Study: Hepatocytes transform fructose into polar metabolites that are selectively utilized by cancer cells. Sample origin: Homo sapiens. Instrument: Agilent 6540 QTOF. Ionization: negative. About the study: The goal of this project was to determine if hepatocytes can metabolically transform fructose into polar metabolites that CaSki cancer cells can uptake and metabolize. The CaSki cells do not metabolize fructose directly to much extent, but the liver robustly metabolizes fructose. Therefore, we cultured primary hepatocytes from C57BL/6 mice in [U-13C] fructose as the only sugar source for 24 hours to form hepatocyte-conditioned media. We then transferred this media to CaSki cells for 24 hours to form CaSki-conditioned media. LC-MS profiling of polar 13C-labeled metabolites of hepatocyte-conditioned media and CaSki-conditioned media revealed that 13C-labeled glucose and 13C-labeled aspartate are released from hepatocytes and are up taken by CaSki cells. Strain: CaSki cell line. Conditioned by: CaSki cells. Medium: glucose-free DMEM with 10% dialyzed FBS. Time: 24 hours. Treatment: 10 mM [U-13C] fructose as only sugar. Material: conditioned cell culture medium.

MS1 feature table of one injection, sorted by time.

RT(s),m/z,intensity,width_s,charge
89,594.976,6.9e2,14,-
89,158.994,6.1e2,8,-
90,145.981,1.9e3,39,-
90,338.977,8.6e2,6,-
90,272.026,7.1e2,16,-
91,168.966,1.4e3,24,-
91,348.870,1.1e3,10,-
91,229.936,9.7e2,12,-
91,200.948,8.8e2,8,-
92,206.948,1.6e3,16,-
92,240.085,1.4e3,8,-
92,258.914,1.2e3,12,-
92,295.912,9.7e2,18,-
92,134.979,6.0e2,8,-
93,95.982,1.3e3,108,-
93,1036.660,1.1e3,17,-
93,484.848,6.8e2,7,-
93,821.585,5.6e2,6,-
94,364.878,1.0e3,15,-
94,1014.682,7.3e2,18,-
94,408.861,6.2e2,8,-
94,312.016,6.0e2,8,-
94,693.763,5.9e2,7,-
95,324.886,8.7e2,11,-
95,746.745,7.0e2,7,-
96,328.908,1.2e3,35,-
96,250.038,1.1e3,26,-
96,379.011,8.1e2,13,-
96,356.905,5.9e2,8,-
96,205.160,5.4e2,13,-
97,738.758,8.1e2,6,-
97,417.841,6.7e2,10,-
97,632.806,6.7e2,8,-
97,430.847,6.5e2,8,-
97,771.749,5.8e2,16,-
98,348.873,1.8e3,30,-
98,981.995,7.8e2,11,-
98,107.935,7.6e2,20,-
98,236.936,6.6e2,7,-
99,146.979,1.3e3,36,-
99,288.897,1.1e3,12,-
99,190.944,9.2e2,12,-
99,338.914,8.6e2,4,-
99,185.978,6.6e2,11,-
99,594.964,6.4e2,6,-
100,168.964,1.4e3,13,-
100,718.766,7.8e2,16,-
100,121.030,7.0e2,7,-
101,135.945,7.3e2,14,-
101,649.803,7.0e2,29,-
101,490.970,6.1e2,12,-
103,673.774,6.2e2,9,-
103,832.729,5.5e2,12,-
104,145.075,1.8e3,23,-
104,693.770,8.2e2,27,-
104,178.847,6.7e2,5,-
106,98.956,1.0e3,15,-
106,461.905,8.5e2,7,-
106,330.904,7.2e2,33,-
106,355.873,5.9e2,6,-
107,121.036,8.0e2,8,-
107,651.810,6.9e2,29,-
107,134.865,6.0e2,12,-
107,718.754,5.6e2,22,-
108,982.007,7.2e2,17,-
108,873.671,6.7e2,29,-
108,220.889,5.4e2,5,-
109,149.006,1.6e3,14,-
109,105.938,1.3e3,22,-
109,180.980,1.1e3,23,-
109,422.982,6.3e2,8,-
109,58.029,6.1e2,30,-
109,272.021,6.0e2,10,-
109,89.018,5.5e2,10,-
110,202.054,1.1e3,18,-
110,522.808,1.0e3,9,-
110,130.980,8.5e2,19,-
110,701.757,5.8e2,8,-
111,130.058,9.3e2,10,-
111,123.059,9.0e2,10,-
111,214.835,8.5e2,24,-
111,981.991,7.7e2,9,-
111,544.974,6.4e2,11,-
111,640.784,6.1e2,18,-
112,118.961,1.2e3,27,-
112,150.131,7.7e2,5,-
112,176.846,6.9e2,9,-
112,89.022,5.9e2,10,-
112,190.943,5.8e2,7,-
113,149.003,1.6e3,28,-
113,256.240,1.4e3,17,-
113,158.992,1.1e3,23,-
113,734.732,8.9e2,10,-
113,212.836,8.1e2,20,-
113,746.753,6.8e2,24,-
113,85.027,5.4e2,4,-
114,238.930,9.8e2,30,-
114,1132.636,6.8e2,16,-
114,754.734,6.4e2,13,-
114,832.712,5.6e2,17,-
